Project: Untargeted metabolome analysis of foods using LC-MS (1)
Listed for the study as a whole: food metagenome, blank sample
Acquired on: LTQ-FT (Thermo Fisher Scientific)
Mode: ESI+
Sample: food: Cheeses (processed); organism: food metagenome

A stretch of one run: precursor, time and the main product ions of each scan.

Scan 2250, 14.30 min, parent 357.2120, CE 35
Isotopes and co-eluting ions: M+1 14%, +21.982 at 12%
129.990,7.6 / 147.033,21.3 / 183.101,12.3 / 211.076,41.0 / 244.167,100.0 / 339.224,2.1 / 340.274,8.6

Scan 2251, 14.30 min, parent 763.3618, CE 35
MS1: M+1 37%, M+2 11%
278.208,3.5 / 357.313,4.3 / 358.099,6.4 / 388.452,2.4 / 389.236,5.4 / 406.289,3.4 / 407.320,3.3 / 450.344,2.6 / 468.432,5.6 / 485.363,17.4 / 486.251,4.1 / 502.203,2.3 / 519.372,26.5 / 535.407,10.3 / 536.326,3.7 / 578.483,6.0 / 596.460,23.4 / 597.436,2.1 / 598.517,4.8 / 599.499,10.5 / 614.514,16.5 / 616.457,11.7 / 632.050,2.0 / 648.454,9.4 / 665.274,3.8 / 727.613,2.9 / 728.529,3.9 / 745.401,100.0 / 746.386,15.9

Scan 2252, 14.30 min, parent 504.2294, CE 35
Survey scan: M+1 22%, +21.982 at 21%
147.015,13.8 / 243.031,2.8 / 244.957,35.8 / 260.207,80.6 / 313.212,2.1 / 330.004,7.2 / 340.015,4.6 / 358.073,100.0 / 468.140,7.8 / 469.173,5.5 / 486.187,34.8 / 487.300,6.6

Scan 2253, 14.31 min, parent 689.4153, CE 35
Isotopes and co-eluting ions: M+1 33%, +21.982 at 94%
213.051,10.6 / 245.183,3.9 / 345.118,100.0 / 365.170,2.9 / 428.445,3.1 / 429.254,2.2 / 444.372,4.9 / 445.223,3.1 / 454.373,5.9 / 472.349,23.6 / 473.478,6.9 / 509.369,3.6 / 515.465,3.6 / 527.290,2.8 / 542.276,2.3 / 558.085,3.0 / 569.307,2.4 / 573.282,8.4 / 591.206,3.3 / 629.390,4.9 / 654.345,2.9 / 670.728,8.3 / 671.485,10.7

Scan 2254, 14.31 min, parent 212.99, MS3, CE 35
185.124,100.0

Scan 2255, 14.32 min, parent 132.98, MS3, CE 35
87.004,100.0 / 115.872,15.9

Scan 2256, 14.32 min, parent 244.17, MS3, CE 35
100.959,2.8 / 128.962,2.3 / 129.951,10.1 / 146.957,100.0 / 198.144,2.3 / 226.055,9.8 / 227.109,80.3

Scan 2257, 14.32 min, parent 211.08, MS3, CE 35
125.980,6.3 / 167.204,2.5 / 183.099,100.0 / 194.114,2.4

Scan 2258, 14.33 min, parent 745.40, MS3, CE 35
242.158,3.1 / 253.339,5.7 / 259.979,7.2 / 261.105,7.4 / 278.226,3.6 / 352.388,5.4 / 370.320,4.8 / 389.055,3.3 / 397.373,2.3 / 406.186,8.9 / 406.872,2.5 / 450.287,8.3 / 467.383,2.5 / 468.371,18.9 / 486.781,5.5 / 519.473,44.5 / 560.516,4.2 / 561.450,3.4 / 578.408,58.5 / 579.506,5.0 / 596.447,100.0 / 597.873,2.9 / 599.139,3.3 / 609.686,2.4 / 616.352,6.5 / 617.257,3.0 / 634.183,3.0 / 653.585,2.7 / 709.583,8.0 / 710.326,2.8 / 727.346,17.2 / 728.286,44.3

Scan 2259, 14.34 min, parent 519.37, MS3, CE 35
167.202,10.7 / 242.294,4.4 / 260.103,45.6 / 261.198,24.8 / 267.198,10.4 / 278.134,28.2 / 370.359,100.0 / 398.362,23.3 / 399.426,7.2 / 484.261,13.8 / 501.249,19.8 / 502.449,10.7 / 511.876,3.5

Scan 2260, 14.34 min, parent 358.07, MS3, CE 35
245.016,100.0 / 298.219,10.3 / 313.209,5.8 / 322.306,2.5 / 329.818,15.6 / 340.241,10.4

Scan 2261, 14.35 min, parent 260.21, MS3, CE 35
83.990,2.5 / 86.066,3.0 / 130.061,10.9 / 147.026,83.4 / 214.914,2.1 / 225.163,9.9 / 242.109,30.2 / 243.095,100.0

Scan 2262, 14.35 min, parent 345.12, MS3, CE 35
133.018,14.8 / 185.034,20.1 / 213.022,100.0 / 246.384,2.2

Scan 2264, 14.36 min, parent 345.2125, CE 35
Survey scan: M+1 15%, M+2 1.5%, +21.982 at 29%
132.954,16.0 / 185.119,12.3 / 213.025,100.0

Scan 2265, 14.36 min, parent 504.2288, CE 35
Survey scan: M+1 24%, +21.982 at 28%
147.023,11.0 / 242.947,6.7 / 245.100,30.4 / 260.110,59.3 / 329.816,9.0 / 340.135,2.4 / 358.110,100.0 / 371.235,2.6 / 468.366,8.3 / 469.355,4.8 / 486.204,32.0 / 487.229,4.0

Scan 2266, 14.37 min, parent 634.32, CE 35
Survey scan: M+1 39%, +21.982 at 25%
260.128,11.0 / 261.180,6.8 / 278.028,14.8 / 339.278,9.3 / 357.236,17.1 / 370.307,5.3 / 389.429,2.7 / 406.299,33.6 / 428.091,4.5 / 467.282,21.4 / 468.269,16.5 / 485.317,100.0 / 502.339,3.3 / 503.054,2.3 / 519.415,41.2 / 529.406,9.6 / 598.502,4.3 / 599.492,8.2 / 616.268,13.7 / 617.336,24.0

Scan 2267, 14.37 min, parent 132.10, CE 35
85.914,100.0

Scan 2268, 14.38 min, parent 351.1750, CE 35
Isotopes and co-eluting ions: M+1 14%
202.030,2.4 / 220.090,100.0 / 315.175,3.4 / 332.679,4.3 / 333.309,3.4 / 339.223,2.0 / 342.221,6.7

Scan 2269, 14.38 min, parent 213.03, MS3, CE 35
185.077,100.0

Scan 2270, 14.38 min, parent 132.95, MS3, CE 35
86.930,100.0 / 87.749,3.3 / 114.896,5.2 / 115.854,6.8

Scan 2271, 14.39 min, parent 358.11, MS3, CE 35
245.073,100.0 / 298.170,5.3 / 313.096,7.0 / 329.956,15.0 / 340.230,14.3

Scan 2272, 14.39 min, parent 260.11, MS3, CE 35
86.047,3.7 / 130.026,4.8 / 146.996,72.9 / 214.303,2.2 / 225.049,4.2 / 226.066,7.0 / 242.081,14.2 / 243.129,100.0

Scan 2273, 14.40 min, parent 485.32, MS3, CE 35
222.180,5.3 / 240.066,3.1 / 252.238,3.5 / 257.339,3.2 / 339.221,8.8 / 352.054,3.8 / 353.522,2.1 / 370.361,6.2 / 398.217,3.8 / 450.351,3.6 / 451.460,3.7 / 467.488,30.5 / 468.374,100.0

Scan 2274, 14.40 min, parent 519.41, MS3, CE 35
167.114,4.5 / 213.108,2.0 / 242.210,15.3 / 260.124,90.3 / 261.177,42.2 / 278.120,83.3 / 352.287,2.4 / 370.373,100.0 / 388.495,2.5 / 389.504,4.4 / 406.311,3.6 / 416.188,7.4 / 416.865,2.0 / 467.482,3.0 / 484.202,18.3 / 501.329,17.9 / 502.314,13.9

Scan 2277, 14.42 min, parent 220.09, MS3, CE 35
129.958,18.1 / 148.135,2.4 / 173.839,9.2 / 184.053,38.0 / 191.822,3.0 / 202.009,100.0

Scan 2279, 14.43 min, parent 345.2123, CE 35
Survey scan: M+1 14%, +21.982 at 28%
132.944,16.6 / 185.101,11.8 / 212.978,100.0

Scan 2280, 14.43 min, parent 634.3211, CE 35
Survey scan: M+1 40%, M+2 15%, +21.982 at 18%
260.045,11.0 / 261.240,6.7 / 278.086,19.8 / 339.227,7.0 / 357.232,22.0 / 370.450,5.7 / 371.426,2.5 / 372.169,2.5 / 389.384,2.6 / 406.225,31.0 / 434.663,2.2 / 467.341,27.2 / 468.284,14.0 / 485.451,100.0 / 502.325,4.8 / 519.390,56.8 / 529.438,11.1 / 580.455,2.8 / 598.499,6.0 / 599.444,7.9 / 616.328,10.1 / 617.372,36.0

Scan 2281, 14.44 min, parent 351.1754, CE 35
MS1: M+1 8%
202.028,3.0 / 220.105,100.0 / 333.314,2.8

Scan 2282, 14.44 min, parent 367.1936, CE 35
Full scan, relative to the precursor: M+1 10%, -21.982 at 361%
155.029,7.5 / 350.229,100.0

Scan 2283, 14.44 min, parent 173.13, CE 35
71.033,5.9 / 84.914,11.3 / 94.921,12.1 / 117.028,11.7 / 124.980,48.3 / 126.016,22.1 / 126.844,87.5 / 127.923,48.3 / 129.919,44.8 / 145.093,84.9 / 149.963,30.2 / 155.076,100.0

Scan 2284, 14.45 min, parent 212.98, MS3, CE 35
185.035,100.0

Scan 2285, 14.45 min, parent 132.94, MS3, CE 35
86.980,100.0 / 87.879,3.0 / 114.359,4.8 / 115.913,3.8

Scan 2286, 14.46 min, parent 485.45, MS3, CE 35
200.894,2.4 / 205.249,2.9 / 222.168,2.8 / 228.981,2.6 / 240.130,2.9 / 257.306,3.4 / 338.969,7.0 / 339.573,2.0 / 357.222,4.3 / 363.164,2.7 / 370.309,8.7 / 398.377,5.8 / 450.275,4.0 / 467.577,29.2 / 468.458,100.0

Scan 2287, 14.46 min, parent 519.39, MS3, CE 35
149.910,3.6 / 167.390,6.9 / 213.319,2.6 / 221.996,3.2 / 224.081,22.9 / 242.249,30.0 / 260.240,83.5 / 261.226,48.9 / 278.024,100.0 / 278.634,9.7 / 353.357,4.7 / 370.412,82.3 / 398.799,5.2 / 425.498,7.2 / 484.314,24.8 / 502.347,11.2

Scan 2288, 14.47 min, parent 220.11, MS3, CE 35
130.063,19.0 / 173.706,15.7 / 184.070,47.5 / 201.986,100.0

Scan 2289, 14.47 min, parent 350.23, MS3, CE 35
219.166,8.6 / 234.165,8.3 / 252.262,9.7 / 262.150,14.8 / 278.218,100.0 / 279.120,5.8 / 306.303,2.0 / 332.248,12.9

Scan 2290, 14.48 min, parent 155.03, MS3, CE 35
109.776,18.7 / 137.888,100.0

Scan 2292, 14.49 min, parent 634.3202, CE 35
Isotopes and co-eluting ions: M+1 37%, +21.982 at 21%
215.133,2.0 / 260.105,13.7 / 261.182,8.4 / 278.176,22.8 / 339.218,7.0 / 357.195,16.3 / 370.266,2.7 / 388.299,2.7 / 389.295,2.8 / 406.332,30.6 / 428.137,3.9 / 449.349,2.8 / 450.410,4.0 / 467.284,30.9 / 468.357,19.1 / 485.459,100.0 / 502.365,2.5 / 503.323,3.7 / 511.274,2.3 / 518.611,2.4 / 519.424,50.7 / 529.297,4.0 / 584.808,2.6 / 585.937,2.2 / 598.281,2.9 / 599.493,11.1 / 616.331,13.8 / 617.302,29.2

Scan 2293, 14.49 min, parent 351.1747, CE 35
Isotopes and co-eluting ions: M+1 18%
150.066,2.8 / 200.069,2.0 / 220.048,100.0 / 245.276,4.6 / 253.193,2.5 / 254.046,5.0 / 278.174,3.5 / 292.967,3.4 / 305.154,3.4 / 315.054,5.0 / 316.195,2.6 / 333.176,24.8 / 334.417,4.8 / 336.061,2.2

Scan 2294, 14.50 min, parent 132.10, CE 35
85.952,100.0
